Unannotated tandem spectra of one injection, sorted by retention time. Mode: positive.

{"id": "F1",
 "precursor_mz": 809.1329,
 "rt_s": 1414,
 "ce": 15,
 "peakList": [[192.9335,0.036],[193.0511,0.152],[237.0747,0.198],[237.1599,0.037],[361.7275,0.040],[429.1192,0.051],[460.2982,0.039],[493.3361,0.034],[537.4874,0.048],[565.5134,0.037],[584.5861,0.060],[599.1147,0.047],[687.6078,0.054],[754.1303,0.035],[773.2779,0.044],[791.3074,0.041],[807.1227,0.040],[809.1288,1.000]]}

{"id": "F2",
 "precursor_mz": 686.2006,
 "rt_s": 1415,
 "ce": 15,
 "peakList": [[147.0652,0.302],[207.0323,0.283],[221.0855,0.418],[222.0833,0.228],[266.9981,0.448],[282.0480,0.185],[326.9807,0.207],[341.0170,1.000],[342.0183,0.891],[343.0128,0.945],[344.0166,0.200],[355.0704,0.214],[356.0653,0.211],[357.0666,0.298],[429.0876,0.279],[430.0869,0.433],[431.0853,0.478],[432.0860,0.181]]}

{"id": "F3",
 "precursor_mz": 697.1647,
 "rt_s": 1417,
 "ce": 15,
 "peakList": [[193.0495,0.186],[222.0490,0.114],[237.0785,0.237],[311.2946,0.400],[334.6577,0.124],[336.1143,0.201],[337.3083,0.121],[339.3238,0.155],[341.0650,0.178],[341.0732,0.117],[408.7298,0.142],[429.1143,0.117],[577.1266,0.204],[583.5101,0.129],[640.6195,0.196],[659.3522,0.121],[690.6580,0.219],[697.1613,1.000]]}

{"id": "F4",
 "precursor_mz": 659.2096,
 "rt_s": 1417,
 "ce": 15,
 "peakList": [[109.1008,0.124],[121.0288,0.221],[139.0367,0.043],[149.0232,1.000],[150.0264,0.084],[193.0495,0.584],[194.0524,0.062],[237.0779,0.036],[257.1175,0.057],[301.1449,0.072],[341.0653,0.226],[342.0650,0.078],[385.0840,0.035],[385.0928,0.107],[386.0964,0.039],[493.1835,0.043],[533.1029,0.070],[659.2078,0.652]]}

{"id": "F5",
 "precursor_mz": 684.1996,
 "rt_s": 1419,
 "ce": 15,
 "peakList": [[147.0663,0.205],[149.0235,0.081],[207.0325,0.319],[221.0831,0.380],[222.0855,0.090],[225.0428,0.069],[266.9968,0.238],[267.0033,0.078],[281.0513,0.286],[324.9864,0.150],[341.0168,1.000],[342.0164,0.303],[343.0110,0.211],[355.0683,0.270],[356.0688,0.115],[429.0875,0.423],[430.0876,0.187],[431.0845,0.081]]}

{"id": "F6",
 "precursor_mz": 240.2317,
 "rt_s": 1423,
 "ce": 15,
 "peakList": [[100.9762,0.139],[109.0777,0.301],[118.9990,0.227],[135.0575,0.125],[138.0927,0.271],[140.1447,0.301],[147.0694,0.110],[167.0759,0.286],[176.0817,0.191],[179.1546,0.286],[192.0813,0.139],[192.9767,0.220],[193.0924,0.205],[194.1619,0.161],[201.0468,0.139],[210.1242,0.175],[210.1432,0.161],[240.2280,1.000]]}

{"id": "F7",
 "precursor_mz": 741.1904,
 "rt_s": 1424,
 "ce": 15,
 "peakList": [[109.1002,0.097],[121.0264,0.232],[123.9403,0.077],[149.0228,1.000],[193.0505,0.586],[257.1180,0.126],[281.0506,0.078],[301.1449,0.288],[302.1442,0.083],[341.0611,0.174],[341.0684,0.239],[342.0701,0.098],[406.2379,0.092],[467.1643,0.114],[468.3699,0.069],[605.3990,0.072],[741.1796,0.247],[741.1960,0.603]]}

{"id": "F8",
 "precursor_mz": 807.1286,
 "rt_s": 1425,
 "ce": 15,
 "peakList": [[112.8963,0.013],[149.0221,0.028],[160.1160,0.013],[161.1607,0.022],[163.9831,0.012],[193.0521,0.012],[293.0320,0.016],[301.1472,0.014],[352.9999,0.026],[367.0682,0.018],[420.5099,0.014],[503.1005,0.024],[523.4647,0.012],[537.4894,0.014],[563.4970,0.016],[567.6979,0.014],[805.3093,0.013],[807.1271,1.000]]}

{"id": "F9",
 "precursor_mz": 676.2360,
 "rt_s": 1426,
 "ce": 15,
 "peakList": [[109.1016,0.133],[121.0287,0.112],[149.0232,0.912],[150.0274,0.084],[193.0497,0.741],[194.0527,0.091],[257.1161,0.110],[301.1413,0.391],[341.0649,0.313],[342.0690,0.084],[385.0901,0.543],[386.0924,0.149],[493.1809,0.096],[533.1044,0.160],[641.1960,0.169],[659.2089,1.000],[660.2130,0.337],[661.2157,0.086]]}

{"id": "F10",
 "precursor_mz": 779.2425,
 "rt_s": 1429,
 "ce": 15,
 "peakList": [[163.0385,0.030],[207.0618,0.052],[212.8134,0.026],[237.0705,0.041],[239.0844,0.034],[341.0615,0.038],[343.0768,0.032],[392.2461,0.028],[549.2496,0.034],[612.9228,0.029],[648.6431,0.032],[652.5400,0.026],[718.1810,0.033],[727.8792,0.034],[739.5131,0.051],[750.2241,0.041],[758.9796,0.037],[779.2381,1.000]]}

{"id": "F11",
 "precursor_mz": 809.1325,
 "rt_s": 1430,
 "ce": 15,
 "peakList": [[124.9341,0.041],[137.1339,0.061],[139.9172,0.060],[149.0226,0.047],[193.0496,0.124],[237.0790,0.095],[267.1746,0.041],[313.0712,0.077],[356.0842,0.052],[385.0943,0.049],[566.5150,0.052],[575.2466,0.051],[714.8367,0.068],[731.1823,0.080],[750.1880,0.064],[807.1253,0.114],[807.2862,0.045],[809.1280,1.000]]}

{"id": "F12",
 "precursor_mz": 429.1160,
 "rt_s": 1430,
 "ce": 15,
 "peakList": [[121.0280,0.183],[139.0383,0.034],[149.0235,1.000],[150.0266,0.065],[193.0488,0.615],[194.0518,0.052],[237.0735,0.228],[237.0806,0.092],[238.0780,0.051],[297.0385,0.039],[311.2946,0.082],[313.0703,0.049],[324.3220,0.026],[341.0641,0.308],[342.0692,0.044],[385.0905,0.428],[386.0915,0.076],[429.1148,0.562]]}

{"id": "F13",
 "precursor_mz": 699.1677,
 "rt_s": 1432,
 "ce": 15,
 "peakList": [[121.0294,0.254],[149.0232,1.000],[193.0461,0.287],[193.0516,0.785],[237.0791,0.348],[283.2668,0.188],[301.1451,0.162],[385.0960,0.354],[429.1171,0.290],[561.3752,0.202],[562.3868,0.211],[577.1240,0.514],[577.1385,0.304],[578.1359,0.219],[633.6907,0.168],[641.2115,0.203],[659.1186,0.197],[665.1888,0.215]]}

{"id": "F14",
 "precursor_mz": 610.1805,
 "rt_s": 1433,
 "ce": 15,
 "peakList": [[147.0658,0.187],[221.0837,0.461],[250.9698,0.072],[266.9992,0.673],[267.9980,0.147],[268.9923,0.057],[269.0015,0.083],[281.0505,0.588],[282.0503,0.171],[283.0474,0.088],[285.0101,0.061],[326.9655,0.101],[355.0691,1.000],[356.0636,0.101],[356.0715,0.215],[357.0659,0.154],[400.9828,0.227],[415.0402,0.065]]}

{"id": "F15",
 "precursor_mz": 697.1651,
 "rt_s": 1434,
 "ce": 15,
 "peakList": [[222.8929,0.104],[237.0752,0.186],[266.2219,0.113],[294.2003,0.173],[304.7012,0.119],[311.2963,0.329],[340.3551,0.147],[385.0905,0.132],[406.7593,0.102],[452.4358,0.122],[561.3641,0.121],[563.5590,0.113],[567.7589,0.095],[645.4280,0.085],[663.7912,0.085],[676.5773,0.132],[677.4079,0.093],[697.1677,1.000]]}

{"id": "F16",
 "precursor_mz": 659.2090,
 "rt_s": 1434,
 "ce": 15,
 "peakList": [[109.1015,0.095],[121.0290,0.214],[149.0233,1.000],[150.0263,0.109],[193.0499,0.723],[237.0763,0.057],[239.1072,0.044],[257.1149,0.068],[257.1223,0.036],[301.1412,0.066],[341.0649,0.301],[342.0688,0.055],[385.0876,0.103],[385.0959,0.045],[386.0931,0.033],[493.1866,0.036],[533.1088,0.102],[659.2094,0.829]]}

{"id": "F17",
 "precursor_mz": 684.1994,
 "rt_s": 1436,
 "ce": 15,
 "peakList": [[147.0649,0.207],[207.0325,0.455],[221.0834,0.440],[222.0869,0.089],[266.9980,0.308],[268.0007,0.098],[281.0498,0.190],[324.9868,0.126],[341.0174,1.000],[342.0171,0.273],[343.0160,0.175],[355.0695,0.438],[356.0710,0.107],[400.9837,0.163],[429.0876,0.517],[430.0866,0.186],[431.0865,0.141],[684.2049,0.096]]}

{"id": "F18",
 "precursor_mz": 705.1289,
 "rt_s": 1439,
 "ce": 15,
 "peakList": [[121.0337,0.026],[149.0242,0.140],[193.0499,0.124],[194.0510,0.034],[207.0640,0.077],[237.0741,0.104],[258.1168,0.026],[301.1373,0.019],[341.0696,0.042],[385.0912,0.039],[511.1802,0.022],[577.1292,0.025],[578.1291,0.069],[579.1388,0.025],[673.2183,0.023],[683.7385,0.020],[703.2237,0.029],[705.1295,1.000]]}

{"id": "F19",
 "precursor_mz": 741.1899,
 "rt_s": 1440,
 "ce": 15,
 "peakList": [[109.1015,0.168],[121.0275,0.087],[149.0229,1.000],[150.0256,0.085],[193.0480,0.760],[237.0756,0.095],[257.1187,0.205],[301.1419,0.194],[301.1503,0.129],[341.0583,0.130],[341.0695,0.091],[342.0654,0.079],[423.1408,0.245],[467.1711,0.119],[567.4104,0.082],[577.1349,0.088],[603.5397,0.076],[741.1866,0.259]]}

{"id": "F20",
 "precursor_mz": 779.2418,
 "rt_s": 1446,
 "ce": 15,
 "peakList": [[207.0690,0.112],[230.0627,0.076],[242.9780,0.064],[267.9757,0.085],[282.0312,0.069],[301.1405,0.074],[385.0860,0.064],[422.0490,0.065],[424.3111,0.081],[430.1119,0.066],[489.1224,0.097],[531.3098,0.064],[635.0784,0.064],[635.8015,0.092],[729.2377,0.066],[760.9051,0.078],[773.8490,0.106],[779.2427,1.000]]}

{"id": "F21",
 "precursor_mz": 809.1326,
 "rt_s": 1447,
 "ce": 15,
 "peakList": [[149.0212,0.059],[149.0257,0.059],[193.0490,0.085],[207.0616,0.044],[237.0731,0.096],[237.0794,0.166],[244.2222,0.048],[265.0380,0.042],[279.0361,0.042],[338.7794,0.047],[359.3797,0.066],[535.4606,0.041],[616.9916,0.054],[667.7892,0.044],[746.2961,0.045],[807.1311,0.047],[807.1459,0.045],[809.1342,1.000]]}

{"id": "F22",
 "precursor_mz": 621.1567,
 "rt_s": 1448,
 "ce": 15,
 "peakList": [[121.0291,0.176],[147.0455,0.040],[149.0234,1.000],[150.0265,0.144],[175.0388,0.041],[193.0492,0.781],[194.0525,0.087],[237.0752,0.175],[325.0732,0.038],[341.0639,0.169],[385.0903,0.190],[386.0907,0.062],[429.1144,0.086],[577.1290,0.479],[577.1395,0.133],[578.1282,0.057],[578.1422,0.064],[621.1558,0.912]]}

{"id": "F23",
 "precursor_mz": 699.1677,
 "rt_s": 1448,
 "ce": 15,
 "peakList": [[123.9388,0.285],[126.0156,0.202],[134.1279,0.192],[149.0228,0.512],[193.0467,0.413],[193.0514,0.376],[211.0792,0.202],[237.0772,0.278],[246.7810,0.171],[282.1038,0.202],[312.2953,0.176],[369.0942,0.171],[385.0859,0.425],[392.2008,0.171],[429.1182,0.197],[561.3854,0.166],[577.1334,1.000],[699.1573,0.336]]}

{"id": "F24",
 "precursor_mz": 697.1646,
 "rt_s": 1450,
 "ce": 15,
 "peakList": [[123.9406,0.063],[193.0458,0.050],[232.2324,0.064],[237.0799,0.044],[280.7500,0.073],[311.2894,0.148],[311.2955,0.043],[361.7419,0.049],[385.6786,0.044],[421.1299,0.047],[422.0068,0.056],[465.4607,0.054],[466.2011,0.071],[479.8860,0.053],[561.3679,0.067],[562.3829,0.053],[599.9714,0.044],[697.1653,1.000]]}

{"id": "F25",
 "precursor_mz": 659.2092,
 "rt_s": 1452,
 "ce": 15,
 "peakList": [[109.0993,0.092],[121.0288,0.148],[149.0231,1.000],[150.0269,0.106],[193.0493,0.637],[194.0518,0.080],[237.0777,0.052],[257.1123,0.037],[257.1199,0.031],[301.1439,0.085],[341.0649,0.260],[342.0670,0.029],[385.0891,0.148],[467.1679,0.029],[493.1871,0.030],[533.0988,0.031],[533.1090,0.103],[659.2078,0.685]]}

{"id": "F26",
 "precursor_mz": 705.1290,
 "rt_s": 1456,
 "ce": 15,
 "peakList": [[121.0278,0.030],[122.0325,0.019],[149.0231,0.078],[150.0296,0.022],[193.0494,0.141],[194.0517,0.029],[207.0670,0.034],[237.0747,0.091],[257.1165,0.017],[319.1561,0.038],[341.0704,0.034],[342.0713,0.020],[429.1165,0.023],[578.1299,0.050],[656.3160,0.025],[664.5396,0.021],[703.2434,0.019],[705.1303,1.000]]}

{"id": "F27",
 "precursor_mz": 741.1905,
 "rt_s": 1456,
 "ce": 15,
 "peakList": [[109.1017,0.178],[110.1044,0.089],[121.0260,0.065],[149.0207,0.331],[149.0259,0.493],[150.0287,0.076],[193.0495,1.000],[194.0545,0.126],[257.1180,0.141],[283.2620,0.070],[301.1420,0.290],[341.0680,0.123],[450.1655,0.073],[491.7857,0.153],[644.2036,0.062],[723.2770,0.111],[741.1815,0.306],[741.1967,0.444]]}

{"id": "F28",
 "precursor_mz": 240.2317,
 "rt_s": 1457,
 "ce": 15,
 "peakList": [[107.0584,0.115],[109.1018,0.189],[125.1022,0.092],[134.0723,0.195],[140.0509,0.109],[144.0656,0.103],[146.1004,0.258],[157.0898,0.178],[161.1348,0.109],[168.0781,0.178],[186.2212,0.166],[189.1003,0.155],[199.1020,0.086],[200.0900,0.138],[200.1982,0.109],[203.1094,0.086],[224.1052,0.109],[240.2300,1.000]]}

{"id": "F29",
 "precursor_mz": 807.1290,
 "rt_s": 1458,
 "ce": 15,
 "peakList": [[110.9998,0.013],[214.0958,0.016],[230.1634,0.011],[281.8864,0.012],[302.1443,0.011],[367.3941,0.010],[437.7829,0.012],[530.8029,0.011],[610.9953,0.013],[673.6663,0.011],[687.8651,0.011],[700.2120,0.013],[721.5327,0.015],[728.0349,0.015],[752.8842,0.011],[769.1607,0.013],[777.6536,0.014],[807.1271,1.000]]}

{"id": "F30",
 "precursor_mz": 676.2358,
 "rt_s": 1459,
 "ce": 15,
 "peakList": [[109.1014,0.125],[121.0283,0.143],[149.0236,0.954],[150.0277,0.065],[193.0493,0.895],[194.0536,0.068],[257.1184,0.107],[301.1433,0.337],[341.0643,0.393],[342.0709,0.058],[385.0896,0.397],[386.0920,0.104],[493.1873,0.120],[533.1055,0.197],[641.2051,0.068],[659.2089,1.000],[660.2130,0.403],[661.2175,0.073]]}

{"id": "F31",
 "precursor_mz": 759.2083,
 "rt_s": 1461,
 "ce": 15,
 "peakList": [[109.1014,0.135],[147.0646,0.247],[149.0231,0.437],[193.0495,0.349],[221.0845,0.257],[281.0511,1.000],[282.0504,0.289],[283.0472,0.231],[301.1421,0.309],[341.0160,0.467],[341.0663,0.184],[342.0154,0.137],[355.0684,0.168],[467.1682,0.229],[741.2770,0.140],[741.2941,0.210],[742.2897,0.349],[759.2015,0.162]]}

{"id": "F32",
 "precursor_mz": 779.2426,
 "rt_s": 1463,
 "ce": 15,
 "peakList": [[105.0344,0.038],[121.0273,0.040],[149.0191,0.052],[171.1319,0.040],[349.4032,0.038],[373.1465,0.046],[455.2449,0.046],[470.7614,0.038],[509.5932,0.044],[571.5210,0.040],[607.8647,0.040],[624.8510,0.041],[637.7811,0.049],[663.8577,0.039],[712.7230,0.055],[740.5659,0.038],[743.3069,0.042],[779.2387,1.000]]}

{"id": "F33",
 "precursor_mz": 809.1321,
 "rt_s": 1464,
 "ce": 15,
 "peakList": [[132.1057,0.062],[149.0228,0.094],[163.0748,0.064],[193.0475,0.164],[237.0727,0.291],[242.0674,0.066],[311.1182,0.070],[543.8064,0.068],[599.1210,0.075],[622.0984,0.075],[684.2414,0.075],[729.9695,0.070],[759.8790,0.075],[791.2884,0.064],[793.2485,0.151],[807.1255,0.181],[809.1223,1.000],[809.1377,0.840]]}

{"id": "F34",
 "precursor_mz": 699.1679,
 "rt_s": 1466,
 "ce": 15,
 "peakList": [[121.0311,0.136],[149.0186,0.237],[149.0247,0.533],[193.0497,1.000],[237.0755,0.455],[283.2662,0.107],[320.7209,0.090],[355.0613,0.088],[438.2132,0.087],[442.0898,0.087],[561.4153,0.129],[562.3796,0.150],[577.1235,0.391],[577.1390,0.147],[578.1439,0.123],[579.1338,0.093],[682.5168,0.092],[699.1600,0.450]]}

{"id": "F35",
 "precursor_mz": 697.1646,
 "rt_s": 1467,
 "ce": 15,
 "peakList": [[136.9433,0.075],[149.0248,0.132],[157.1267,0.081],[163.0406,0.075],[193.0481,0.178],[237.0805,0.105],[296.7729,0.074],[299.1439,0.084],[311.2952,0.170],[312.3029,0.072],[366.3402,0.085],[385.0852,0.077],[535.2211,0.076],[540.0067,0.087],[561.3711,0.127],[561.4022,0.096],[645.3976,0.091],[697.1584,1.000]]}

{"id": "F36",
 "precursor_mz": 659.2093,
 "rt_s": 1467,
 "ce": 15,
 "peakList": [[109.1010,0.108],[121.0274,0.182],[149.0230,1.000],[150.0224,0.037],[193.0492,0.709],[194.0528,0.076],[257.1164,0.056],[301.1446,0.044],[325.0680,0.040],[341.0637,0.281],[342.0690,0.068],[385.0871,0.112],[385.0981,0.071],[386.0927,0.056],[533.1030,0.127],[534.1098,0.055],[641.1908,0.045],[659.2074,0.583]]}

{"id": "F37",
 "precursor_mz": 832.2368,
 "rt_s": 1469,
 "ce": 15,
 "peakList": [[147.0654,0.254],[149.0218,0.097],[193.0477,0.144],[221.0843,0.570],[222.0881,0.095],[266.9973,0.220],[267.0023,0.128],[281.0500,0.703],[282.0474,0.105],[282.0568,0.135],[283.0468,0.095],[326.9680,0.091],[341.0150,0.250],[355.0679,1.000],[356.0702,0.408],[357.0691,0.131],[400.9857,0.097],[832.2276,0.101]]}

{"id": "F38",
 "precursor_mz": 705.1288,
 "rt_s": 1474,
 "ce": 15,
 "peakList": [[121.0313,0.037],[149.0244,0.072],[150.0258,0.027],[163.0362,0.020],[193.0490,0.215],[194.0540,0.026],[207.0657,0.092],[237.0760,0.091],[341.0674,0.056],[342.0712,0.021],[385.0898,0.019],[386.0963,0.023],[457.4216,0.019],[511.1929,0.037],[578.1270,0.038],[579.1401,0.030],[666.6158,0.016],[705.1287,1.000]]}

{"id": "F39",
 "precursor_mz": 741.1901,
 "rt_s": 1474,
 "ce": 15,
 "peakList": [[109.1005,0.248],[121.0278,0.106],[149.0235,1.000],[150.0243,0.158],[193.0512,0.693],[194.0561,0.089],[237.0723,0.052],[237.0796,0.050],[257.1125,0.084],[257.1190,0.067],[258.1211,0.050],[290.7182,0.051],[301.1422,0.122],[311.2905,0.086],[341.0623,0.224],[393.3737,0.056],[423.1471,0.051],[741.1931,0.436]]}

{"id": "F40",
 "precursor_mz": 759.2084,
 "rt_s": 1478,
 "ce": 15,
 "peakList": [[147.0658,0.363],[149.0234,0.607],[193.0495,0.449],[221.0843,0.230],[266.9973,0.159],[281.0507,1.000],[282.0503,0.330],[283.0467,0.248],[301.1429,0.336],[302.1483,0.153],[341.0176,0.511],[341.0655,0.145],[342.0193,0.145],[343.0144,0.136],[415.0341,0.137],[467.1756,0.168],[741.2889,0.467],[742.2916,0.300]]}

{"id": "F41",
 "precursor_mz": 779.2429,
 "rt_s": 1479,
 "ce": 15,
 "peakList": [[107.9118,0.040],[193.0460,0.045],[193.8817,0.041],[207.0650,0.039],[225.8047,0.038],[264.0482,0.054],[315.7854,0.043],[316.7952,0.038],[356.3762,0.042],[399.0980,0.041],[405.2262,0.047],[412.0555,0.043],[477.6718,0.047],[484.9508,0.041],[537.4926,0.038],[621.1543,0.039],[706.8294,0.044],[779.2383,1.000]]}

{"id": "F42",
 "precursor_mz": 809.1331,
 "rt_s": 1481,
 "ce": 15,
 "peakList": [[109.1009,0.073],[135.1195,0.035],[139.9094,0.036],[149.0220,0.131],[189.0575,0.041],[193.0494,0.287],[215.0281,0.041],[226.1840,0.037],[237.0746,0.071],[330.2326,0.043],[340.3632,0.065],[537.4790,0.037],[537.4951,0.055],[577.1347,0.064],[590.0615,0.037],[739.2200,0.039],[807.1293,0.056],[809.1334,1.000]]}

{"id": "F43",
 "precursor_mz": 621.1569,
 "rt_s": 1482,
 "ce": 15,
 "peakList": [[121.0286,0.220],[149.0237,1.000],[150.0234,0.037],[150.0291,0.082],[193.0499,0.754],[194.0580,0.055],[219.0622,0.041],[237.0752,0.117],[325.0680,0.055],[341.0575,0.046],[341.0679,0.081],[385.0830,0.054],[385.0930,0.177],[386.0967,0.037],[429.1186,0.071],[577.1342,0.455],[578.1332,0.137],[621.1561,0.913]]}

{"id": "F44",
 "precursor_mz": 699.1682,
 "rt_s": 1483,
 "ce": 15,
 "peakList": [[109.1029,0.492],[121.0293,0.327],[143.0679,0.181],[149.0258,1.000],[193.0488,0.761],[213.1176,0.161],[237.0693,0.243],[237.0770,0.207],[341.0682,0.561],[385.0923,0.306],[427.2966,0.173],[429.1178,0.490],[430.1249,0.177],[561.3661,0.161],[577.1295,0.372],[577.1402,0.170],[697.4941,0.157],[699.1739,0.503]]}

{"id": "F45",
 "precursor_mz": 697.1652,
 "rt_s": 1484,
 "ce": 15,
 "peakList": [[123.9425,0.108],[129.0210,0.048],[163.0358,0.048],[193.0516,0.073],[237.0768,0.053],[281.2845,0.075],[311.2931,0.121],[387.1170,0.048],[449.9874,0.051],[469.4962,0.057],[495.2218,0.047],[540.6114,0.050],[561.3772,0.057],[577.1310,0.052],[621.1572,0.049],[627.0923,0.074],[673.7285,0.072],[697.1650,1.000]]}

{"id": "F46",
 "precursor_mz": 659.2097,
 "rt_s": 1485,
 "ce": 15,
 "peakList": [[109.1025,0.087],[121.0282,0.156],[149.0235,1.000],[150.0266,0.139],[193.0462,0.341],[193.0512,0.333],[194.0521,0.049],[237.0753,0.046],[257.1180,0.063],[301.1447,0.081],[341.0610,0.241],[341.0677,0.163],[342.0712,0.076],[385.0861,0.076],[385.0975,0.041],[533.1090,0.077],[534.1031,0.033],[659.2081,0.730]]}

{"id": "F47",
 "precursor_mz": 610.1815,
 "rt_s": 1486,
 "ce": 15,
 "peakList": [[147.0638,0.099],[147.0686,0.112],[149.0453,0.084],[207.0317,0.094],[221.0795,0.185],[221.0857,0.320],[223.0821,0.085],[266.9990,0.663],[267.9973,0.147],[268.9957,0.089],[281.0507,0.541],[282.0504,0.111],[326.9637,0.192],[355.0677,1.000],[356.0668,0.227],[357.0698,0.179],[400.9831,0.329],[473.3411,0.091]]}

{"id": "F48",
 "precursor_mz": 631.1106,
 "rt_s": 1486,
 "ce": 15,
 "peakList": [[112.8942,0.024],[149.0219,0.021],[162.1746,0.021],[193.0507,0.060],[207.0615,0.021],[237.0770,0.031],[266.1366,0.023],[279.9750,0.024],[298.3068,0.037],[301.1534,0.026],[313.1958,0.026],[324.3278,0.023],[361.0682,0.033],[425.1527,0.032],[492.0294,0.024],[514.3280,0.022],[617.8927,0.026],[631.1098,1.000]]}

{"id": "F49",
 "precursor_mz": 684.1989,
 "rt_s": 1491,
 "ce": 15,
 "peakList": [[147.0663,0.160],[207.0320,0.302],[221.0798,0.130],[221.0853,0.319],[222.0844,0.107],[266.9990,0.310],[267.9996,0.080],[281.0516,0.264],[282.0504,0.115],[324.9891,0.131],[341.0169,1.000],[342.0198,0.303],[343.0146,0.164],[355.0677,0.258],[429.0864,0.516],[430.0915,0.077],[431.0838,0.128],[684.1967,0.084]]}

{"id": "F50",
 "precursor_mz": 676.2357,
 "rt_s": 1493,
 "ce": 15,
 "peakList": [[109.1018,0.066],[121.0282,0.126],[149.0236,0.979],[193.0497,0.863],[194.0518,0.069],[257.1166,0.104],[301.1432,0.334],[325.0699,0.049],[341.0650,0.360],[385.0899,0.490],[386.0945,0.092],[493.1853,0.116],[533.1047,0.164],[641.2062,0.129],[659.2092,1.000],[660.2126,0.423],[660.2285,0.072],[661.2166,0.072]]}

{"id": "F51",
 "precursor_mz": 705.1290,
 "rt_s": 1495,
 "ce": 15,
 "peakList": [[109.1005,0.017],[121.0295,0.026],[149.0235,0.086],[150.0255,0.045],[151.0275,0.015],[163.0426,0.033],[193.0491,0.115],[207.0621,0.036],[237.0735,0.047],[238.0768,0.019],[341.0623,0.043],[385.0945,0.016],[511.1952,0.018],[577.1312,0.038],[578.1388,0.028],[578.1474,0.024],[642.4286,0.016],[705.1282,1.000]]}

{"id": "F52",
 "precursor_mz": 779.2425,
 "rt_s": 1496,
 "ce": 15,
 "peakList": [[141.1400,0.038],[227.1926,0.039],[385.0875,0.039],[396.9676,0.038],[418.1966,0.039],[437.7420,0.043],[453.3768,0.057],[504.0173,0.037],[580.3146,0.046],[591.0272,0.039],[641.1729,0.050],[648.6265,0.038],[659.5454,0.039],[665.4102,0.038],[721.3924,0.041],[765.9474,0.037],[765.9718,0.047],[779.2401,1.000]]}

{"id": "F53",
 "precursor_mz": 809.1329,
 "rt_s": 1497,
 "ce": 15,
 "peakList": [[149.0238,0.074],[193.0497,0.111],[194.0553,0.033],[237.0801,0.059],[359.1922,0.035],[370.3404,0.033],[528.0140,0.034],[551.3351,0.039],[650.4704,0.031],[684.3848,0.031],[691.1608,0.035],[695.2631,0.071],[697.1552,0.030],[790.9907,0.037],[801.5457,0.032],[807.1100,0.048],[807.1299,0.158],[809.1320,1.000]]}

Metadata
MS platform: Waters SYNAPT G2-S
